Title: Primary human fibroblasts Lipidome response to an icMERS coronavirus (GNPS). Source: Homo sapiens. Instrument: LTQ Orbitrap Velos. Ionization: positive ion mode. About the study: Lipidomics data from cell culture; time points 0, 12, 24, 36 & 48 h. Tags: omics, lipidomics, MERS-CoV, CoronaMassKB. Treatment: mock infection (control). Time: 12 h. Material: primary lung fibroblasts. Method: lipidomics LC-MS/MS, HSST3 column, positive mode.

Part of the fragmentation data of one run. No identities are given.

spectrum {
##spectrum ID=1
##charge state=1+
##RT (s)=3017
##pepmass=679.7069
184.0727 <100%>
185.0762 <17%>
340.3562 <37%>
}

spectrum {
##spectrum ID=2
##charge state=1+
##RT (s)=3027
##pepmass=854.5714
184.0558 <100%>
570.5223 <5%>
767.7089 <50%>
769.6736 <3%>
794.5499 <3%>
795.5808 <4%>
836.0721 <3%>
836.8828 <10%>
837.7518 <13%>
}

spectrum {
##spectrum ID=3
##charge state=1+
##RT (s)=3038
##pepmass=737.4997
171.1368 <4%>
184.0726 <100%>
185.0763 <14%>
596.4736 <17%>
}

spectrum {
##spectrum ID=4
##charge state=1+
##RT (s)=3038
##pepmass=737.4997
184.0177 <10%>
552.6251 <23%>
595.5787 <10%>
596.5718 <100%>
597.5123 <3%>
678.5635 <5%>
679.6023 <5%>
719.7173 <7%>
}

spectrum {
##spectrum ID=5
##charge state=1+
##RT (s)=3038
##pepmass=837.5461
95.0854 <3%>
146.9811 <38%>
184.0725 <100%>
185.0756 <10%>
207.9980 <5%>
227.1994 <26%>
228.2030 <14%>
547.4689 <16%>
569.4508 <40%>
652.5355 <8%>
654.3702 <4%>
654.6128 <23%>
693.4424 <26%>
752.5173 <19%>
778.6127 <8%>
}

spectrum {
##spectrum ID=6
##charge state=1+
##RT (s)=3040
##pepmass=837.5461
227.1713 <4%>
228.1777 <3%>
497.2908 <3%>
577.6486 <4%>
651.6177 <9%>
652.6193 <100%>
653.3268 <4%>
654.3539 <3%>
750.7218 <3%>
752.5972 <78%>
777.8770 <7%>
778.7450 <28%>
819.7004 <9%>
820.8171 <3%>
}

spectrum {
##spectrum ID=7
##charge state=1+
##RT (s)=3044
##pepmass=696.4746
184.0728 <25%>
185.0756 <11%>
186.0767 <14%>
281.2467 <32%>
282.2504 <11%>
309.2784 <36%>
311.2959 <17%>
480.2365 <12%>
510.2458 <12%>
527.2538 <42%>
528.2562 <100%>
536.3003 <18%>
537.3058 <13%>
583.3156 <23%>
584.3194 <83%>
592.3618 <27%>
640.3797 <30%>
648.4238 <19%>
}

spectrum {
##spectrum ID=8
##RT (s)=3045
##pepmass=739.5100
155.0101 <5%>
184.0727 <100%>
185.0762 <14%>
556.4393 <4%>
608.6695 <3%>
624.3854 <4%>
680.4365 <5%>
739.5196 <13%>
}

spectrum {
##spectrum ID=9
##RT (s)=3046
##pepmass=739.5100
184.0427 <29%>
185.0716 <5%>
475.4918 <3%>
554.6932 <4%>
598.7172 <26%>
608.8151 <6%>
663.5728 <4%>
665.6740 <5%>
679.5736 <40%>
680.5958 <100%>
681.7599 <9%>
683.7562 <3%>
720.9354 <5%>
721.6947 <17%>
}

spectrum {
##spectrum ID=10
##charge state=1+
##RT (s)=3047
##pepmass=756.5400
184.0330 <100%>
184.9851 <27%>
185.9773 <10%>
680.6180 <5%>
696.6492 <3%>
697.5612 <14%>
698.5925 <7%>
738.7561 <4%>
}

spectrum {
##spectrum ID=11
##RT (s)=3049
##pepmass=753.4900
146.9814 <87%>
147.9848 <5%>
184.0728 <18%>
547.4699 <6%>
548.4734 <34%>
569.4526 <14%>
570.4559 <100%>
693.4408 <6%>
694.4476 <71%>
}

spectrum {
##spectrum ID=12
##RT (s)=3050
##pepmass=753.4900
569.5692 <17%>
570.5730 <18%>
693.6029 <100%>
694.5450 <99%>
695.1964 <4%>
}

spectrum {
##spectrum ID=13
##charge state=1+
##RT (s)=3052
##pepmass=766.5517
184.0367 <100%>
372.2936 <6%>
373.4337 <7%>
583.5912 <5%>
625.6165 <36%>
679.4756 <27%>
705.9008 <7%>
706.6283 <12%>
707.5436 <60%>
708.6469 <12%>
734.7223 <4%>
747.8334 <4%>
748.8456 <18%>
749.6266 <44%>
}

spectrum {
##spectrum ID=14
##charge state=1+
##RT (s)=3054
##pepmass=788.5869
183.9819 <54%>
184.9645 <6%>
601.7388 <7%>
602.6247 <8%>
603.5880 <100%>
605.5879 <5%>
647.6110 <9%>
703.6235 <12%>
728.7830 <4%>
729.6340 <18%>
730.6591 <26%>
732.4828 <3%>
770.5562 <14%>
771.5710 <7%>
}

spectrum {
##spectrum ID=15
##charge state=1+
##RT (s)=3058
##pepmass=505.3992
193.2320 <5%>
281.0853 <5%>
283.1939 <5%>
361.3974 <4%>
375.4012 <5%>
379.4037 <7%>
393.3852 <6%>
417.4596 <4%>
445.6741 <4%>
447.5293 <8%>
449.3294 <16%>
459.4991 <7%>
469.5193 <14%>
473.5418 <4%>
475.5535 <4%>
487.4619 <100%>
488.4369 <11%>
497.1306 <6%>
}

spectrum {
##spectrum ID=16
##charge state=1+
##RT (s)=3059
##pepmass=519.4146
262.2939 <4%>
459.5108 <6%>
461.4857 <8%>
463.4844 <10%>
473.5746 <5%>
474.4993 <5%>
477.5059 <3%>
483.5635 <3%>
487.5464 <9%>
500.5720 <6%>
501.5442 <100%>
502.4153 <9%>
503.1814 <4%>
}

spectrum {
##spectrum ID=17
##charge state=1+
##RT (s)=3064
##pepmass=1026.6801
227.2181 <7%>
228.2693 <6%>
255.1316 <7%>
413.4499 <5%>
521.6252 <13%>
522.6409 <7%>
684.5850 <6%>
745.0297 <6%>
797.2948 <6%>
846.8585 <5%>
864.7252 <9%>
884.7397 <5%>
895.3539 <5%>
903.7175 <5%>
991.6864 <7%>
994.7979 <12%>
1008.7769 <100%>
1009.9003 <69%>
}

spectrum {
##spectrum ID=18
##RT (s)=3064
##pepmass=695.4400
146.9812 <4%>
184.0727 <100%>
185.0763 <34%>
186.0769 <23%>
193.1579 <7%>
221.1527 <45%>
307.1082 <4%>
363.1705 <69%>
419.2330 <57%>
475.2957 <15%>
527.2538 <5%>
555.3242 <6%>
583.3173 <11%>
611.3834 <5%>
639.3776 <19%>
695.4426 <14%>
}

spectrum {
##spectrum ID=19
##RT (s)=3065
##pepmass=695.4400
184.0349 <10%>
336.2438 <3%>
363.1517 <10%>
419.2632 <29%>
475.3163 <35%>
565.3768 <4%>
570.5693 <4%>
583.4047 <8%>
611.4839 <4%>
621.4396 <8%>
639.4562 <88%>
647.5134 <100%>
677.5477 <12%>
}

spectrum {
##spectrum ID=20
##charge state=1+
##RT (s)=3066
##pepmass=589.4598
265.3271 <4%>
319.3929 <5%>
341.4018 <8%>
477.4440 <5%>
501.6050 <7%>
511.5161 <5%>
515.5676 <9%>
529.6090 <19%>
530.5677 <4%>
531.5344 <40%>
533.5178 <16%>
543.6885 <8%>
544.6211 <4%>
553.6165 <7%>
557.5829 <6%>
570.6108 <16%>
571.6316 <100%>
572.5824 <6%>
}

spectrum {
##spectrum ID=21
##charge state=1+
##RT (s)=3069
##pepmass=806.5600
184.0392 <100%>
185.0264 <30%>
186.0992 <8%>
621.5762 <4%>
665.5419 <14%>
719.5796 <56%>
747.6498 <10%>
788.6754 <12%>
789.8761 <3%>
}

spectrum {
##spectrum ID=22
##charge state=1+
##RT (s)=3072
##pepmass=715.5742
184.0346 <100%>
184.7874 <4%>
531.5444 <4%>
532.6022 <3%>
655.5603 <29%>
656.5527 <18%>
697.7054 <18%>
}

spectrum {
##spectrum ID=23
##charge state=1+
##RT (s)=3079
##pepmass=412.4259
301.2085 <9%>
377.4533 <5%>
394.4535 <100%>
395.3715 <11%>
}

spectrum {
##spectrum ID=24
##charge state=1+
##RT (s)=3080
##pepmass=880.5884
184.0844 <35%>
283.2777 <37%>
287.0323 <100%>
309.2507 <62%>
583.5909 <28%>
603.6377 <23%>
625.6420 <67%>
793.6925 <39%>
804.4600 <15%>
820.6581 <24%>
822.8364 <38%>
844.7701 <20%>
845.9052 <33%>
848.7512 <46%>
850.3876 <16%>
862.6824 <48%>
863.4253 <67%>
871.9916 <27%>
}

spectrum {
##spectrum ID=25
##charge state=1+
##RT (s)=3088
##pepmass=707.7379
184.0726 <100%>
185.0762 <27%>
186.0769 <17%>
354.3712 <5%>
}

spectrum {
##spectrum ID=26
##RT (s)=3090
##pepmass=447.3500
85.0921 <4%>
99.0969 <3%>
141.0575 <24%>
149.0327 <3%>
289.1099 <43%>
307.1870 <13%>
343.0511 <3%>
429.4605 <6%>
430.2800 <4%>
431.1110 <100%>
}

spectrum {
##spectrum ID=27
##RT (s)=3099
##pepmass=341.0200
310.9709 <1%>
324.9860 <18%>
326.9639 <1%>
341.0171 <100%>
}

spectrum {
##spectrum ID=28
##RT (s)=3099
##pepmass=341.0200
322.3931 <5%>
323.3000 <16%>
325.0490 <100%>
325.9958 <7%>
}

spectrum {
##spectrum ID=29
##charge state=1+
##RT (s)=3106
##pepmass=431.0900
98.9839 <16%>
149.0444 <36%>
150.0434 <5%>
151.0410 <15%>
167.0549 <11%>
201.1265 <12%>
202.1300 <11%>
225.0420 <5%>
227.0385 <4%>
326.9826 <9%>
341.0161 <10%>
342.0176 <6%>
343.0146 <49%>
344.9934 <5%>
359.0273 <18%>
360.0282 <14%>
361.0249 <100%>
431.0851 <4%>
}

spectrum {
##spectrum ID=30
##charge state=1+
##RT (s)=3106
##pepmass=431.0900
320.9159 <3%>
341.0574 <18%>
342.0497 <15%>
343.0241 <100%>
361.0161 <3%>
}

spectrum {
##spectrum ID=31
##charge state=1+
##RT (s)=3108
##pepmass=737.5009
184.1083 <6%>
185.1129 <3%>
551.6527 <6%>
552.6306 <63%>
596.6005 <16%>
639.5386 <40%>
647.7097 <8%>
650.6555 <4%>
663.6304 <3%>
677.6848 <6%>
678.7646 <22%>
679.5800 <100%>
681.5054 <5%>
691.6449 <4%>
695.7148 <3%>
718.5759 <5%>
719.6741 <20%>
720.6814 <8%>
}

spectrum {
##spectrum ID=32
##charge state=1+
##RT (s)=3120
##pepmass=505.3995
281.1695 <6%>
283.1369 <6%>
291.3293 <4%>
301.3499 <4%>
351.3880 <5%>
377.4009 <7%>
403.4658 <4%>
405.4503 <6%>
417.3462 <4%>
445.4510 <16%>
459.5389 <11%>
463.4240 <5%>
469.4940 <10%>
473.6805 <17%>
475.5135 <10%>
487.4741 <100%>
488.5299 <8%>
496.9798 <13%>
}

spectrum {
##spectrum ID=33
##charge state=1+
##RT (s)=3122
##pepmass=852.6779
227.2053 <56%>
255.2203 <45%>
283.2574 <100%>
284.1967 <4%>
368.3669 <8%>
369.3951 <5%>
597.5649 <6%>
651.6451 <6%>
652.6332 <16%>
734.7810 <4%>
752.7307 <4%>
793.6017 <5%>
834.8441 <4%>
835.7806 <6%>
}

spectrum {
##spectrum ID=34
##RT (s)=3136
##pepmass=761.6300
184.0535 <100%>
184.9529 <21%>
281.1931 <6%>
282.1960 <6%>
283.2420 <8%>
284.2803 <7%>
430.1489 <5%>
431.2280 <5%>
504.3134 <5%>
505.2048 <11%>
506.2830 <9%>
576.6597 <58%>
620.7284 <6%>
701.8876 <5%>
703.6324 <12%>
729.8245 <7%>
743.7683 <12%>
744.7008 <5%>
}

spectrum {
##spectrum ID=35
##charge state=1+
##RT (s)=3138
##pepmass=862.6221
520.5596 <36%>
538.5942 <9%>
677.7074 <5%>
730.6981 <3%>
731.6519 <11%>
844.7128 <100%>
845.3773 <5%>
}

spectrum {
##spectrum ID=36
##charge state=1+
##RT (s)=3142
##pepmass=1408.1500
686.7322 <3%>
703.7137 <60%>
704.6855 <100%>
705.6785 <42%>
718.6793 <4%>
886.7632 <38%>
887.7631 <70%>
888.7416 <41%>
}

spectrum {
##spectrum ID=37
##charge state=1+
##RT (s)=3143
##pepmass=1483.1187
703.6831 <53%>
704.6870 <29%>
780.6772 <82%>
781.6862 <50%>
794.7129 <9%>
795.6802 <7%>
963.7625 <100%>
964.7649 <69%>
}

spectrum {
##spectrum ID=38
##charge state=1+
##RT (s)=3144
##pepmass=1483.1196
703.7002 <48%>
717.8246 <3%>
780.6893 <78%>
794.6913 <8%>
963.7522 <100%>
964.5792 <4%>
}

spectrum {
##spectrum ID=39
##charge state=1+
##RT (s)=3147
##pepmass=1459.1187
703.6652 <52%>
717.7202 <3%>
756.6304 <80%>
770.7316 <8%>
939.6968 <100%>
}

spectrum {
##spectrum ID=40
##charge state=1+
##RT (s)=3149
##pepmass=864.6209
309.2719 <4%>
520.5654 <6%>
521.6265 <14%>
522.5341 <12%>
539.8758 <3%>
540.7018 <8%>
679.6702 <66%>
719.6976 <4%>
733.8270 <6%>
806.7859 <18%>
832.8104 <6%>
846.6890 <100%>
847.7648 <9%>
}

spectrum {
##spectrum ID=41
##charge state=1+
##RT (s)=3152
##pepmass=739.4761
95.0852 <4%>
109.1008 <3%>
119.0855 <4%>
121.1006 <4%>
184.0726 <100%>
185.0760 <12%>
283.2594 <3%>
309.2772 <4%>
311.2568 <14%>
312.2606 <10%>
598.4885 <26%>
647.4197 <5%>
}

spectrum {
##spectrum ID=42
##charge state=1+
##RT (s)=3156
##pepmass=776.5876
184.0203 <58%>
309.3760 <5%>
392.4092 <4%>
577.6036 <15%>
591.6378 <100%>
592.4812 <3%>
635.6984 <12%>
716.9503 <3%>
717.5779 <11%>
718.6333 <23%>
758.8290 <10%>
759.7560 <5%>
}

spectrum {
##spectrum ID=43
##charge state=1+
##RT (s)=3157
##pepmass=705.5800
184.0728 <100%>
185.0764 <26%>
186.0770 <11%>
}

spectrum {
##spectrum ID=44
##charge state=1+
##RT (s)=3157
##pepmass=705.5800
184.0273 <100%>
185.0199 <27%>
186.0100 <11%>
686.7853 <6%>
687.6711 <18%>
}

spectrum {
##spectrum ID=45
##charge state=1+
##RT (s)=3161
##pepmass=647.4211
479.2339 <7%>
535.2961 <55%>
591.3586 <100%>
647.4208 <92%>
}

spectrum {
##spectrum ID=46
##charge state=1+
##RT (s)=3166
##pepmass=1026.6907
283.3316 <7%>
309.3535 <4%>
322.3821 <4%>
418.1449 <4%>
424.3909 <4%>
522.7007 <25%>
540.5647 <100%>
702.7507 <23%>
864.6704 <54%>
865.3579 <4%>
935.2644 <5%>
967.7898 <7%>
968.9308 <4%>
991.8660 <5%>
993.0753 <4%>
994.9081 <12%>
1008.9055 <28%>
1010.0847 <4%>
}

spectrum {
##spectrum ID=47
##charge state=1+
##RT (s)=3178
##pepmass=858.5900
184.0681 <100%>
185.0556 <25%>
186.0259 <8%>
208.0552 <5%>
651.7042 <11%>
673.6589 <47%>
713.6851 <3%>
760.6644 <5%>
771.6051 <27%>
840.6458 <8%>
}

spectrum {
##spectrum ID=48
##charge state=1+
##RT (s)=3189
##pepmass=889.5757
98.8703 <5%>
100.0319 <6%>
135.0914 <12%>
149.9821 <7%>
184.0726 <88%>
216.0941 <7%>
233.0677 <100%>
247.0831 <16%>
265.0954 <19%>
289.2512 <12%>
336.2800 <6%>
396.2703 <9%>
415.0875 <7%>
479.9394 <7%>
648.4761 <8%>
700.2590 <7%>
839.2912 <6%>
843.6789 <6%>
}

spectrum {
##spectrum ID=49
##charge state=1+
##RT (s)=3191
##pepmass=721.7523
124.9992 <3%>
184.0728 <100%>
185.0762 <25%>
186.0771 <17%>
}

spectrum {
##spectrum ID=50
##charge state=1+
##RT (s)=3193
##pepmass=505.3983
281.2367 <3%>
417.3689 <4%>
418.4537 <4%>
431.4615 <3%>
432.5025 <4%>
445.5228 <4%>
446.5343 <5%>
449.4870 <10%>
459.5434 <7%>
473.6673 <16%>
475.5685 <51%>
477.4386 <7%>
487.4956 <100%>
488.5054 <8%>
}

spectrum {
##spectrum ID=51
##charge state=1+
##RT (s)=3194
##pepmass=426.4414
370.3931 <4%>
408.4586 <100%>
409.4041 <14%>
}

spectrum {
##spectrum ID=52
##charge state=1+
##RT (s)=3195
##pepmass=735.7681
184.0728 <84%>
185.0764 <16%>
186.0771 <6%>
368.3880 <100%>
}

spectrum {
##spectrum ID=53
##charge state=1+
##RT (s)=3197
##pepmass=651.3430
277.2381 <7%>
295.2561 <66%>
322.0052 <33%>
341.3281 <3%>
591.6771 <3%>
593.5127 <3%>
594.4628 <9%>
595.4493 <12%>
632.8967 <11%>
634.2621 <100%>
}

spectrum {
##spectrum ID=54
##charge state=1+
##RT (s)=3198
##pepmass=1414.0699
706.6837 <79%>
707.6410 <100%>
708.6260 <36%>
720.6711 <11%>
721.6595 <16%>
722.6628 <6%>
889.6993 <4%>
890.7488 <7%>
891.7808 <3%>
1355.1816 <4%>
}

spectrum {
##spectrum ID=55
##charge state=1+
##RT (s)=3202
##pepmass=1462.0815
706.6397 <87%>
707.3898 <4%>
720.7197 <13%>
730.6482 <4%>
732.6782 <5%>
744.7313 <3%>
756.0864 <4%>
756.7057 <100%>
770.6838 <14%>
889.6882 <5%>
939.7892 <9%>
1403.2557 <6%>
}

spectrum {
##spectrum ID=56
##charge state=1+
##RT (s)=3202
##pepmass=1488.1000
706.6517 <83%>
707.6580 <11%>
720.6528 <12%>
732.6777 <11%>
744.7385 <7%>
756.6799 <15%>
757.7977 <3%>
780.7109 <9%>
781.7748 <17%>
782.6978 <100%>
783.6494 <4%>
796.7115 <15%>
889.7015 <5%>
965.8376 <7%>
1429.3424 <8%>
}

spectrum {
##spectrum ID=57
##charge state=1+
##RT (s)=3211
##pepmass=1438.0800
705.8813 <4%>
706.6727 <92%>
707.6166 <5%>
720.6648 <14%>
731.9102 <7%>
732.7032 <100%>
733.7233 <3%>
746.7116 <13%>
889.7867 <5%>
915.7380 <10%>
1379.3263 <5%>
}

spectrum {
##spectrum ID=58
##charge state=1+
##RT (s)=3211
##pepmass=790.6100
184.0727 <100%>
185.0760 <4%>
207.0521 <3%>
605.5425 <10%>
649.5159 <17%>
}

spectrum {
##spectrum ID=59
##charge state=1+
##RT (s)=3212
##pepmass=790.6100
184.0377 <10%>
603.6790 <8%>
604.6708 <10%>
605.6622 <100%>
649.6212 <95%>
650.2983 <4%>
731.7714 <5%>
732.6886 <10%>
}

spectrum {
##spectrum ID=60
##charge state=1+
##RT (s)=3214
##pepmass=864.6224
522.6328 <5%>
540.6414 <71%>
598.7042 <7%>
679.6691 <33%>
702.7393 <8%>
732.7123 <18%>
733.6757 <100%>
734.4346 <4%>
806.8102 <3%>
832.7887 <10%>
846.7390 <9%>
847.6797 <4%>
}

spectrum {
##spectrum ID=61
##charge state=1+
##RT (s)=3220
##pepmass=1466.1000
732.7413 <87%>
733.6970 <100%>
734.6536 <27%>
746.6947 <12%>
747.6832 <17%>
748.6638 <4%>
915.7666 <5%>
916.7471 <6%>
1406.2903 <3%>
}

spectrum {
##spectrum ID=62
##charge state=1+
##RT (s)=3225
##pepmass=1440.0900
705.6979 <6%>
706.6784 <71%>
707.6494 <80%>
708.6428 <24%>
720.6367 <10%>
721.6580 <13%>
732.6767 <78%>
733.6697 <100%>
734.6657 <40%>
746.6865 <10%>
747.6619 <16%>
748.7352 <5%>
890.7365 <5%>
915.7279 <9%>
916.7288 <17%>
917.7520 <14%>
1380.1663 <7%>
1381.1979 <5%>
}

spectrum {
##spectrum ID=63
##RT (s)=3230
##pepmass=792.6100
146.9812 <19%>
184.0727 <100%>
185.0761 <4%>
587.5003 <7%>
609.4830 <28%>
651.5228 <4%>
733.4762 <16%>
}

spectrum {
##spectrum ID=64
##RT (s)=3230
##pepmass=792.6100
184.0504 <11%>
605.6451 <4%>
607.7341 <8%>
609.6749 <19%>
649.8013 <3%>
650.6971 <6%>
651.7129 <32%>
733.5959 <100%>
734.6722 <5%>
774.7483 <6%>
}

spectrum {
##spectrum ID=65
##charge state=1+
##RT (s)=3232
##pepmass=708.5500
184.0728 <100%>
185.0764 <27%>
186.0770 <13%>
309.2779 <4%>
}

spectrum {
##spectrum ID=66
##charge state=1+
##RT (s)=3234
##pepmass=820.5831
184.0216 <100%>
628.6359 <14%>
761.6035 <26%>
}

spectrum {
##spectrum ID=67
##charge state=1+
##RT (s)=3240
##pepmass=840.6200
124.9998 <3%>
184.0727 <100%>
227.1999 <10%>
309.2773 <9%>
655.5554 <21%>
657.3853 <14%>
}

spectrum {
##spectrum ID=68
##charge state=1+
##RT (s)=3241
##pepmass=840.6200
653.7306 <8%>
654.7317 <14%>
655.6971 <100%>
657.5144 <3%>
699.6932 <12%>
781.7135 <4%>
822.7867 <5%>
}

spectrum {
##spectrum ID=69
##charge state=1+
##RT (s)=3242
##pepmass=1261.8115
283.2929 <66%>
311.3880 <98%>
617.4428 <19%>
733.0261 <100%>
733.8435 <52%>
734.7960 <49%>
749.7518 <21%>
809.8723 <28%>
905.3822 <30%>
953.8840 <30%>
955.1284 <22%>
970.0681 <20%>
971.0577 <43%>
971.9705 <21%>
1091.3173 <37%>
1160.1946 <43%>
1244.0535 <36%>
1244.9763 <47%>
}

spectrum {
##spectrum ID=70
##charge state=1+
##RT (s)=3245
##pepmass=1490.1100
732.6311 <100%>
733.6287 <9%>
746.6706 <15%>
756.6595 <8%>
757.7006 <11%>
758.6425 <96%>
772.6853 <13%>
915.7201 <7%>
941.8405 <6%>
1431.2356 <5%>
}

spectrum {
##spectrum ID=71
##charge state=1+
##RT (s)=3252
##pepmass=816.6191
184.0583 <10%>
629.6697 <17%>
630.7458 <18%>
631.6700 <100%>
633.6643 <4%>
675.6066 <6%>
757.5437 <26%>
758.6145 <4%>
798.8243 <6%>
799.7535 <4%>
}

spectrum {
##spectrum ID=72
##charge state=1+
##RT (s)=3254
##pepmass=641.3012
249.2873 <3%>
267.2480 <46%>
340.0350 <21%>
622.1970 <3%>
623.0221 <6%>
624.2551 <100%>
}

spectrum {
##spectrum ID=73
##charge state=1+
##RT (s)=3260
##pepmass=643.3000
268.2869 <11%>
269.2871 <14%>
340.1419 <9%>
341.1446 <5%>
342.1704 <16%>
624.5357 <8%>
625.7548 <35%>
626.4444 <100%>
}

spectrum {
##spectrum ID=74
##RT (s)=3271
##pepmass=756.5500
184.0308 <100%>
571.5588 <3%>
572.5787 <14%>
573.5573 <9%>
695.6492 <10%>
696.5903 <98%>
697.5560 <67%>
}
